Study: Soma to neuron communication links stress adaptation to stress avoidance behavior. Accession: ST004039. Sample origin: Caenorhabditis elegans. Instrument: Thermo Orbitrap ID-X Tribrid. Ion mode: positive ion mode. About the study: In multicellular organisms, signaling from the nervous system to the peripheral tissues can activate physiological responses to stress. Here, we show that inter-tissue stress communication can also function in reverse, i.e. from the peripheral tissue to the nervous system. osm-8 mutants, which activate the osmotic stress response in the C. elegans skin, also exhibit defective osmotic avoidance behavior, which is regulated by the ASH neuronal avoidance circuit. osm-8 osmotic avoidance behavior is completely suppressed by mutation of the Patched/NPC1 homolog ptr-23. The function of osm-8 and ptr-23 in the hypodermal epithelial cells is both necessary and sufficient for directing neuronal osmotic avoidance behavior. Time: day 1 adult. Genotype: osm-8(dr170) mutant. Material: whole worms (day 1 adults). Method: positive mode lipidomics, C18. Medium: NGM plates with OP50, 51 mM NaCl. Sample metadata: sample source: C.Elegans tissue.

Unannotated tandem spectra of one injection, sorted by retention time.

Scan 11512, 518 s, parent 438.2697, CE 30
    89.0599/712
    133.0857/1000
    149.0232/529
    223.9750/472
    266.2856/446

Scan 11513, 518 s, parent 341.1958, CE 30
    63.4631/949
    123.0801/991
    285.3043/1000

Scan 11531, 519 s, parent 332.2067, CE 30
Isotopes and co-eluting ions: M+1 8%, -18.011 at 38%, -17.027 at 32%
    58.7910/669
    66.2260/542
    83.7814/601
    88.1117/1000
    117.8312/585
    169.0852/674

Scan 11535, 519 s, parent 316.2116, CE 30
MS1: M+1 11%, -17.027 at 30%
    51.6896/450
    63.8396/399
    65.2123/399
    67.6015/466
    88.1121/469
    98.2333/421
    102.2937/432
    111.0442/414
    130.2966/408
    141.3033/513
    146.4484/453
    163.5580/427
    316.2149/1000

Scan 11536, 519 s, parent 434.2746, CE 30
    55.8966/393
    69.9069/419
    74.0963/734
    88.1119/1000
    97.0649/558
    223.9776/344
    401.8002/396

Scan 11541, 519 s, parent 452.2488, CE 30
    69.9432/584
    89.0595/1000
    108.0136/649
    148.0666/664
    433.4792/671

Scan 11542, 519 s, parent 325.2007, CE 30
    113.0718/890
    126.8438/931
    129.8947/946
    129.9404/1000

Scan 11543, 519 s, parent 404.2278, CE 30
    66.8915/350
    88.1120/1000
    155.9838/327
    160.0008/317
    202.8389/319
    218.9886/307
    236.1665/308
    305.7513/308

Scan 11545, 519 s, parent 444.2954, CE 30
    59.0672/403
    74.0959/410
    88.1116/1000
    134.0863/500
    279.2023/392
    344.7259/406

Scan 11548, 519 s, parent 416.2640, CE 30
    68.3587/349
    88.1117/1000
    119.0857/415
    204.7037/401

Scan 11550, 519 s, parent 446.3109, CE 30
    88.1118/1000
    102.1270/430
    181.2295/321
    221.2091/345
    240.8502/330

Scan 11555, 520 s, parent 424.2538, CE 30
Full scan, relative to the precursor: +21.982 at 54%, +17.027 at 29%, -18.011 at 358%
    59.0606/851
    73.4224/1000
    133.0854/966
    403.2219/844

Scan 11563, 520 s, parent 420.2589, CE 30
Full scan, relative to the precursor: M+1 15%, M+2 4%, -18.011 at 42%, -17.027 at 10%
    62.7248/745
    72.4784/769
    88.1121/1000
    92.3573/817
    135.3385/726
    351.4784/796

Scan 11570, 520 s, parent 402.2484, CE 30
    88.1120/1000
    102.1270/428
    112.1250/390
    328.0119/417

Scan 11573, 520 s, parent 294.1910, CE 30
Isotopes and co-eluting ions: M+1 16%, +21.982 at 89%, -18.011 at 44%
    50.7979/1000
    92.8203/954
    93.0691/979
    222.9149/895

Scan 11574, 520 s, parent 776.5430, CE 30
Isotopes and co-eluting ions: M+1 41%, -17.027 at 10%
    86.0024/83
    86.0961/196
    88.0060/90
    143.8496/92
    146.9816/641
    184.0739/105
    587.5021/644
    593.4529/1000
    717.4490/203

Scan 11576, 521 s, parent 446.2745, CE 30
    75.2821/205
    88.1119/1000
    89.8995/224
    92.5334/219
    118.4785/217
    134.5333/201
    434.0009/200

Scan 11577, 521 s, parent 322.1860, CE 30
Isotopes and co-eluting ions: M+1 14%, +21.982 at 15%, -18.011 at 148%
    67.9801/739
    69.9006/744
    75.0733/749
    81.8931/979
    85.9287/760
    95.9127/820
    101.9257/722
    116.1452/842
    119.9147/719
    129.9288/791
    132.1033/741
    136.9422/833
    144.9176/726
    163.7974/1000
    184.1023/717
    194.2043/771
    194.8394/924
    213.7672/857
    221.7961/751
    233.8740/720
    278.8566/797
    292.9171/788

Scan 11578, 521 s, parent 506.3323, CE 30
    71.0841/229
    88.1120/1000
    100.4229/239

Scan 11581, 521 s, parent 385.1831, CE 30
    59.0607/426
    80.0910/350
    88.1120/483
    97.0648/1000
    109.0643/791
    188.8427/351
    309.2901/422

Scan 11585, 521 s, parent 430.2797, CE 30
    71.8806/271
    88.1121/1000
    116.2857/258
    136.4037/270
    162.5546/246
    224.5935/270

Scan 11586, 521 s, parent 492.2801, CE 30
    59.0602/456
    62.0844/300
    88.1118/587
    101.0597/365
    102.1276/1000
    123.0797/318

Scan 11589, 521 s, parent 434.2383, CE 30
    74.0963/451
    78.9832/361
    88.1118/1000
    97.0656/357
    99.0438/453
    229.8957/421
    416.4545/449

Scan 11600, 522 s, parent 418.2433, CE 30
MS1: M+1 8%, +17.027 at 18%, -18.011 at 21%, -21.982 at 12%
    74.0966/397
    88.1119/1000
    95.0845/430
    102.1276/470
    135.9365/373
    144.8101/385
    247.7842/355

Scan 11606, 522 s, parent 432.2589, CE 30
    51.5578/195
    61.2403/206
    64.6033/194
    66.2393/184
    83.2468/198
    88.1119/1000

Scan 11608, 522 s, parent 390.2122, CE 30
    52.9885/95
    55.7488/88
    69.2737/101
    71.2809/86
    80.2522/106
    88.1122/242
    149.0231/1000

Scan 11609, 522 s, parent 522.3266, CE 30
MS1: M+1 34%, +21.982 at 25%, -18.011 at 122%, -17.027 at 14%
    88.1121/1000
    93.0934/489
    93.5156/478
    285.7794/498
    301.4313/568
    338.4820/512

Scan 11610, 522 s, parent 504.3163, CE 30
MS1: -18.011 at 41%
    88.1120/1000
    95.1936/289
    123.0808/417
    250.4014/367
    302.7767/320

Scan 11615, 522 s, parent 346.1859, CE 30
    57.2366/710
    85.0370/748
    199.9383/1000
    210.1151/807

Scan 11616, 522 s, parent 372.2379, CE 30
    66.0167/219
    74.0964/275
    88.1119/1000
    122.9700/247

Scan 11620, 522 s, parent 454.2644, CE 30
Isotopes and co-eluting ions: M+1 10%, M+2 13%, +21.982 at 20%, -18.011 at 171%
    88.1222/871
    90.1045/941
    150.1570/883
    173.8680/1000
    211.1204/904
    335.9337/917

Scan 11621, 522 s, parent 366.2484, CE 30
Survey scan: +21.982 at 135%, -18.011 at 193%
    53.2172/795
    102.6149/805
    132.4558/990
    212.6750/717
    240.6314/1000

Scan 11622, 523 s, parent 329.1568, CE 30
    52.0971/878
    101.8175/969
    264.1068/1000

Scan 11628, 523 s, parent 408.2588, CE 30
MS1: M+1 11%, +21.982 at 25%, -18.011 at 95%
    51.5702/848
    88.1123/762
    99.0437/1000
    116.2506/752
    128.2961/781
    147.4154/894
    385.5265/958
    405.7042/779

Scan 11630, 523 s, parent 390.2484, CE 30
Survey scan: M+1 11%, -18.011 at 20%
    50.0930/95
    53.5247/100
    58.3396/127
    88.1120/207
    134.6950/128
    146.1970/86
    149.0229/1000
    159.4668/105
    205.6077/103

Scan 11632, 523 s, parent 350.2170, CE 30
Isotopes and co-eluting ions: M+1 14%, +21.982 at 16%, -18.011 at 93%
    80.6125/763
    131.1899/808
    161.2716/1000
    244.1043/817

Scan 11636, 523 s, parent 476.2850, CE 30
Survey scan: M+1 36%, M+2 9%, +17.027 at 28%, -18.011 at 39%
    59.0601/1000
    88.1116/810
    181.7950/532
    383.1273/596

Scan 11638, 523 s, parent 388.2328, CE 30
    55.0966/187
    88.1120/1000
    275.3397/146

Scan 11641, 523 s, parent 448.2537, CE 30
    82.0356/228
    88.1118/1000
    97.0646/183
    97.9998/192

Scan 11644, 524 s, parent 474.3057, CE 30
    57.4570/416
    88.1120/1000
    94.7944/379
    164.7568/415
    469.3258/551

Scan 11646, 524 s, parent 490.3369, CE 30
    88.1121/1000
    111.9434/319
    123.1170/391
    135.1498/321
    145.8129/382

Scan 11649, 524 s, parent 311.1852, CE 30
    71.0978/764
    84.9031/1000
    123.0803/947
    146.1479/941

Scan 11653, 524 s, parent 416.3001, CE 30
    50.5974/290
    62.0603/303
    73.1390/297
    88.1122/1000
    102.1283/379
    105.3229/288
    116.4931/310
    312.5020/337

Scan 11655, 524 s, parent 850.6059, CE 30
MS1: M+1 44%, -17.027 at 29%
    94.5324/56
    121.8385/53
    146.2592/63
    180.3321/50
    184.0730/1000

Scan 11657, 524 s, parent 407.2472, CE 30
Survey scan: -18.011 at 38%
    64.2648/801
    93.7330/830
    130.3399/1000
    195.2736/911
    196.4771/845

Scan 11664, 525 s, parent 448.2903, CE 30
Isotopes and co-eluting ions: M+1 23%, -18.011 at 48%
    51.4197/170
    78.4335/179
    88.1116/1000
    148.2660/182
    267.5890/169

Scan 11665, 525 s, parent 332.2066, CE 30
    86.8464/566
    88.1118/833
    121.6951/606
    169.0860/1000
    246.3918/619
    270.8606/553

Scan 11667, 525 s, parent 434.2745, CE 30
    88.1119/1000
    127.9174/767
    246.2643/688
    304.8608/668
    360.0786/850
    401.9804/669
    429.7869/730

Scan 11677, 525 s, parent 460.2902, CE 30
    50.0480/331
    59.0604/542
    74.0958/487
    88.1121/898
    94.8860/372
    159.0654/1000
    383.3169/707

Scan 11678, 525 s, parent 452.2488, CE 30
    61.8910/880
    133.0855/1000
    143.8256/943
    230.2418/902

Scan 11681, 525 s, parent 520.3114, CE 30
    56.1761/852
    76.1188/893
    94.6149/1000
    142.2162/878
    343.6839/959
    354.9194/903

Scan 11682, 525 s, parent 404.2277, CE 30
    56.1384/469
    59.6808/375
    75.5552/368
    88.1118/1000
    108.4118/376
    111.7060/358
    166.5913/374
    243.7186/513
    255.6461/374

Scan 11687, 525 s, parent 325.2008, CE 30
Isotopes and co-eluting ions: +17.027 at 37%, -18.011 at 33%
    53.4205/956
    57.2459/949
    62.8647/908
    79.1775/1000
    80.0722/858

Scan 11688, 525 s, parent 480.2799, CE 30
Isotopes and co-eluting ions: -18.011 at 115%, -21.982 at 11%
    60.4086/962
    70.3970/834
    75.1510/1000
    112.6608/859
    131.4680/923

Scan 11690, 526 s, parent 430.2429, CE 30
    66.9747/697
    88.1118/1000
    111.8825/742
    191.0608/712
    406.7710/883

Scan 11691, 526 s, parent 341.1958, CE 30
    56.6220/828
    77.0080/872
    233.4724/1000
    254.1261/911

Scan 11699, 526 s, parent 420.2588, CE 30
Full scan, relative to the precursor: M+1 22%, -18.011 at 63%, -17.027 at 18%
    58.0301/877
    59.4210/1000
    74.3007/917

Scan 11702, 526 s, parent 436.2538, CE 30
    74.0968/156
    80.0574/119
    149.0229/1000
    167.0343/209

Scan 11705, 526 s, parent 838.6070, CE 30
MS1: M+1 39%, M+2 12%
    184.0732/1000
    214.6579/43
    279.4209/45

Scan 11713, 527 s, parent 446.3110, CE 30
    59.0602/421
    75.8740/350
    87.0915/309
    88.1120/1000
    102.1270/350
    131.8400/274
    135.8562/294
    198.2142/302
    275.7687/275
    393.1344/277

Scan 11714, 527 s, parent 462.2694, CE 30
    58.9342/527
    88.1119/1000
    102.1273/594
    200.0798/495
    255.9060/493
    432.0290/643

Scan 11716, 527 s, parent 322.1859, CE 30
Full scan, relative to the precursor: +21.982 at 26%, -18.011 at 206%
    58.7125/1000
    197.3994/902

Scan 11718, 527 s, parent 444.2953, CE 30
    88.1124/1000
    260.0955/867
    289.3409/655
    316.8837/656
